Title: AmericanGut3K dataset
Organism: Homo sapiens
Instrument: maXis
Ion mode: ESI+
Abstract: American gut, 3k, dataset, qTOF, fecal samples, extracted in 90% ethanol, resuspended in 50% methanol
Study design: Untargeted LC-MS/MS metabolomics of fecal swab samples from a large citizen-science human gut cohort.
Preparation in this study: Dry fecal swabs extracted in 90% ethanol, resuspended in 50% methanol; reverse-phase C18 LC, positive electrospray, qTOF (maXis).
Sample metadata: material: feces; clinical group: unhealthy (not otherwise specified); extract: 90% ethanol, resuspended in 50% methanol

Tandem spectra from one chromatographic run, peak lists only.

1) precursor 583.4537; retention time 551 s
Peak m/z,INTENSITY
81.0719,0.04
83.0844,0.05
85.1012,0.03
87.0420,0.06
89.0565,0.06
101.0949,0.03
137.1348,0.04
146.1134,0.03
171.1458,0.05
177.1131,0.07
227.2033,0.06
255.2322,0.17
282.2802,0.04
311.2974,0.03
368.3562,0.03
369.3720,0.03
409.3598,0.03
467.4036,0.04
522.0194,0.04
580.3359,0.05
580.8894,0.04
581.4385,1.00
583.4538,0.75

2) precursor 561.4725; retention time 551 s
Peak m/z,INTENSITY
124.0846,0.03
199.1662,0.04
227.2005,1.00
228.2048,0.13
281.2971,0.07
282.2784,0.27
299.2996,0.09
309.3245,0.03
310.3112,0.29
327.3417,0.08
367.3096,0.03
367.3561,0.41
368.3600,0.10
558.3731,0.04
559.3924,0.06

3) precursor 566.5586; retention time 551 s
Peak m/z,INTENSITY
97.1002,0.03
117.0897,0.04
281.2965,0.06
282.2781,0.74
283.2821,0.24
285.2942,0.04
299.3008,0.22
300.3059,0.04
309.3231,0.16
310.3115,1.00
311.3122,0.15
313.3008,0.04
327.3327,0.14
328.3387,0.04

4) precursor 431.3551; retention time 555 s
Peak m/z,INTENSITY
98.9848,1.00
116.9951,0.15
133.0857,0.08
135.1249,0.07
151.0669,0.07
163.0607,0.09
165.0923,0.17
167.0697,0.10
171.0751,0.09
173.0622,0.07
175.0519,0.06
175.0846,0.08
179.1093,0.08
199.1013,0.07
203.1830,0.06
221.1217,0.08
249.1109,0.09
273.1789,0.05
283.2657,0.08
345.2798,0.05
367.3544,0.05
388.3221,0.05
429.2812,0.05
429.3672,0.06
429.4526,0.05
429.4778,0.05
431.3492,0.22

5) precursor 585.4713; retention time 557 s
Peak m/z,INTENSITY
117.0922,0.04
171.1375,0.04
309.2804,0.10
310.2766,0.04
581.4389,0.09
582.4428,1.00
583.4492,0.25

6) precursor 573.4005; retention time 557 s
Peak m/z,INTENSITY
125.0929,0.04
197.1183,0.11
199.1260,0.05
199.1686,0.06
205.0730,0.04
227.2003,1.00
228.2039,0.21
255.2379,0.03
283.2625,0.07
447.2527,0.05
571.4281,0.04

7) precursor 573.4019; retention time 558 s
Peak m/z,INTENSITY
93.0668,0.04
135.0845,0.03
153.0900,0.03
169.1216,0.04
177.1105,0.04
197.1181,0.17
199.1365,0.15
199.1703,0.03
200.1635,0.04
210.1514,0.03
227.2008,1.00
228.2156,0.06
229.8623,0.03
255.1974,0.04
255.2359,0.14
267.1806,0.03
283.2605,0.03
381.3742,0.04
394.2044,0.04
517.4265,0.03
571.4160,0.07

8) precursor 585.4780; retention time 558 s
Peak m/z,INTENSITY
146.1058,0.09
171.1347,0.41
199.1354,0.05
217.1883,0.06
224.1669,0.06
227.1958,0.09
229.2162,0.06
255.2312,0.13
256.2177,0.07
258.2369,0.05
309.2791,0.56
310.2729,0.07
311.2961,0.11
312.3043,0.07
313.1810,0.06
323.2548,0.11
325.2775,0.06
349.3423,0.09
407.3879,0.05
466.4463,0.05
467.3996,0.07
469.3899,0.13
570.4904,0.04
582.4440,1.00
582.9288,0.05
583.4135,0.18
583.4464,0.24
583.5911,0.05

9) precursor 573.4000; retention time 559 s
Peak m/z,INTENSITY
110.1030,0.04
153.0891,0.04
165.1644,0.04
197.1151,0.24
199.1330,0.28
199.1600,0.03
200.1368,0.05
227.2014,1.00
228.2044,0.08
241.1175,0.03
339.3406,0.06
381.3667,0.03
404.2958,0.03
515.4356,0.05
571.3824,0.03
571.4217,0.07

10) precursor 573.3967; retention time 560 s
Peak m/z,INTENSITY
119.0863,0.03
135.0813,0.03
171.1383,0.04
185.1133,0.04
196.8686,0.04
197.1192,0.14
199.1309,0.11
227.2014,1.00
228.2024,0.14
299.1919,0.04
316.2544,0.04
331.1196,0.04
403.2765,0.04
571.8440,0.04

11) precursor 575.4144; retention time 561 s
Peak m/z,INTENSITY
108.0904,0.03
135.0805,0.05
165.1617,0.03
197.1163,0.14
198.1265,0.04
199.1333,0.35
223.0730,0.03
227.2006,1.00
227.2629,0.04
228.2043,0.25
229.2083,0.03
283.2577,0.10
573.3672,0.03

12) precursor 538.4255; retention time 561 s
Peak m/z,INTENSITY
87.0440,0.11
117.0943,0.07
171.1398,0.13
227.2081,0.08
229.1054,0.10
255.2272,0.33
256.2271,0.13
271.1461,0.15
282.2767,0.40
283.2582,0.11
283.2905,0.19
299.2891,0.07
310.2903,0.09
371.0844,0.10
492.4678,0.14
535.4274,0.08
538.4175,1.00

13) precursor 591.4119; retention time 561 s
Peak m/z,INTENSITY
95.0866,0.06
124.0309,0.06
187.0880,0.05
189.1304,0.09
197.1191,0.06
199.1175,0.06
215.1276,0.47
216.1354,0.07
227.1998,1.00
228.2027,0.15
230.2165,0.10
239.1454,0.06
255.2303,0.08
256.2303,0.11
307.2667,0.15
308.2949,0.05
310.2994,0.06
311.2949,0.23
312.3003,0.05
326.2694,0.06
333.2413,0.09
392.7492,0.07
399.2555,0.07
449.8386,0.10
455.3409,0.06
492.4361,0.08
530.8047,0.06
589.3562,0.08

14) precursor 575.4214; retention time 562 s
Peak m/z,INTENSITY
89.0554,0.04
111.0836,0.07
135.0794,0.11
153.0919,0.05
177.1150,0.04
197.1218,0.15
199.1329,0.39
199.1694,0.09
225.1433,0.05
227.2008,1.00
228.1767,0.03
228.2061,0.18
229.8272,0.03
241.1436,0.04
241.2153,0.05
259.2146,0.04
264.2812,0.06
315.2879,0.04
330.2455,0.05
336.2760,0.04
376.4031,0.04
381.3677,0.06
394.2434,0.06
397.2893,0.06
529.3373,0.05

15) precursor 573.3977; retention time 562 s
Peak m/z,INTENSITY
135.0795,0.03
143.1084,0.04
197.1192,0.21
199.1325,0.38
199.1685,0.06
227.1656,0.06
227.2003,1.00
228.2066,0.11
229.2081,0.05
391.2509,0.04
570.3291,0.03

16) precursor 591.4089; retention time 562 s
Peak m/z,INTENSITY
89.0619,0.12
133.0847,0.09
146.1109,0.11
170.1278,0.11
175.1338,0.07
179.1371,0.05
184.0646,0.08
197.1106,0.13
199.1644,0.07
215.1310,0.43
216.1350,0.06
227.2041,1.00
228.1992,0.05
245.2105,0.07
309.3211,0.06
310.3052,0.24
311.2877,0.21
312.2996,0.07
327.3291,0.11
328.3432,0.08
347.2046,0.11
391.2227,0.12
397.2702,0.06
398.2870,0.11
403.3715,0.07
473.4229,0.06
589.5573,0.08
591.4175,0.05

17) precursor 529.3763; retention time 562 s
Peak m/z,INTENSITY
111.1168,0.07
135.0853,0.09
151.0919,0.11
153.0927,0.10
171.1379,0.08
197.1192,0.36
199.1328,0.17
199.1751,0.07
227.1991,1.00
228.2022,0.07
247.1774,0.09
271.2339,0.10
331.2066,0.06
331.3494,0.08
397.2839,0.08
425.3871,0.06
485.3142,0.07
527.3824,0.05

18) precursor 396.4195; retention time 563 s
Peak m/z,INTENSITY
101.0950,0.08
116.1085,0.06
127.0285,0.11
171.1143,0.06
228.2316,0.08
271.1602,0.07
299.3278,0.07
324.3266,0.05
336.1938,0.06
396.4238,1.00

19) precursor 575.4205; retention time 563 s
Peak m/z,INTENSITY
89.0573,0.15
95.0827,0.08
108.0847,0.09
137.1298,0.07
151.1006,0.15
156.8360,0.14
173.1213,0.08
179.1075,0.17
197.1186,0.53
199.1314,0.90
200.1355,0.23
227.2014,1.00
228.2022,0.21
233.2322,0.11
245.2274,0.08
255.0002,0.08
255.2171,0.08
271.2150,0.07
357.3524,0.07
397.2960,0.06
435.3651,0.06
507.4025,0.11
539.2734,0.06
573.3569,0.10

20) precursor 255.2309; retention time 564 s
Peak m/z,INTENSITY
95.0809,0.05
255.2322,1.00

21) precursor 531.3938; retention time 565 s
Peak m/z,INTENSITY
87.0397,0.09
136.0809,0.10
167.1802,0.07
197.1184,0.29
199.1313,0.56
221.1335,0.06
227.1996,1.00
228.2114,0.17
289.2840,0.09
345.2104,0.09
349.1342,0.12
391.3514,0.07
473.3725,0.09
529.4178,0.06
529.4789,0.07
531.3864,0.24

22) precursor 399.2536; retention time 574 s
Peak m/z,INTENSITY
83.0826,0.06
101.0943,0.24
117.0880,0.08
143.0105,0.11
147.1161,0.06
174.1223,0.04
197.1364,0.09
199.0723,0.43
201.0770,0.05
225.0880,0.07
265.1580,0.04
266.2852,0.06
283.1406,0.05
299.1625,1.00
299.2784,0.05
300.1691,0.13
314.2832,0.04
315.2765,0.04
355.2260,0.10
381.1480,0.05
381.3527,0.05
399.2557,0.74

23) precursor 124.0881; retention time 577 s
Peak m/z,INTENSITY
83.0593,0.05
117.7469,0.08
124.0873,1.00

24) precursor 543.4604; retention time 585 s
Peak m/z,INTENSITY
180.1765,0.06
199.1303,0.06
227.2029,1.00
228.2036,0.15
230.0772,0.04
241.8945,0.04
254.9882,0.07
255.2299,0.95
256.2402,0.18
283.2358,0.07
311.2974,0.06
540.5406,0.05

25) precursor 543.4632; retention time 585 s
Peak m/z,INTENSITY
147.0933,0.04
199.1718,0.08
227.2026,0.92
228.2042,0.05
255.1278,0.07
255.2316,1.00
256.2352,0.22
257.2495,0.05
258.0146,0.04
283.2569,0.09
284.2631,0.04
297.1573,0.06
522.3538,0.04
540.5278,0.03

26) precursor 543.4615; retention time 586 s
Peak m/z,INTENSITY
199.1717,0.07
227.1997,0.38
228.2086,0.07
229.2057,0.04
243.0554,0.08
255.2332,1.00
256.2260,0.07
257.2330,0.04
283.2499,0.10
311.2920,0.13

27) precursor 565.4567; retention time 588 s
Peak m/z,INTENSITY
97.1008,0.25
199.1241,0.49
227.1793,0.38
228.2025,0.23
248.1664,0.17
256.2421,0.26
281.2929,0.70
282.2791,0.49
283.2616,0.43
310.3193,0.40
327.3448,0.26
429.4062,0.29
491.4196,0.18
519.9914,0.27
546.5168,0.23
547.3278,0.24
548.4198,0.24
548.4954,0.20
561.8782,0.18
562.3320,0.23
562.3904,0.17
563.0145,0.37
563.3839,1.00
563.5397,0.28

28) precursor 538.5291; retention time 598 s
Peak m/z,INTENSITY
76.1066,0.09
253.2067,0.08
256.2476,0.05
264.2683,1.00
265.2687,0.07
266.2855,0.08
267.0545,0.03
270.2824,0.05
282.2797,0.10
283.2813,0.04
297.2995,0.04
299.3016,0.03
311.2924,0.05
327.1950,0.06
502.5031,0.08
520.4650,0.04
520.5130,0.45
521.5093,0.24

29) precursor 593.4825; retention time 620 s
Peak m/z,INTENSITY
227.2003,1.00
229.2111,0.40
310.3109,0.27
355.0678,0.19
405.3727,0.36
475.2232,0.22
588.4758,0.19
589.5849,0.39

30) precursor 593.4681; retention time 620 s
Peak m/z,INTENSITY
227.2033,0.06
228.2009,0.05
309.2748,0.04
311.2926,0.04
312.2972,0.05
433.2988,0.07
475.3847,0.05
590.3950,0.07
590.5721,0.09
591.3782,0.11
593.4728,1.00

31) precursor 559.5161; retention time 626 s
Peak m/z,INTENSITY
119.0106,0.08
153.0970,0.06
247.1999,0.05
353.2320,0.04
376.4377,0.11
515.3268,0.10
555.9321,0.05
557.3579,0.06
557.4119,0.04
557.4467,0.06
559.5204,1.00
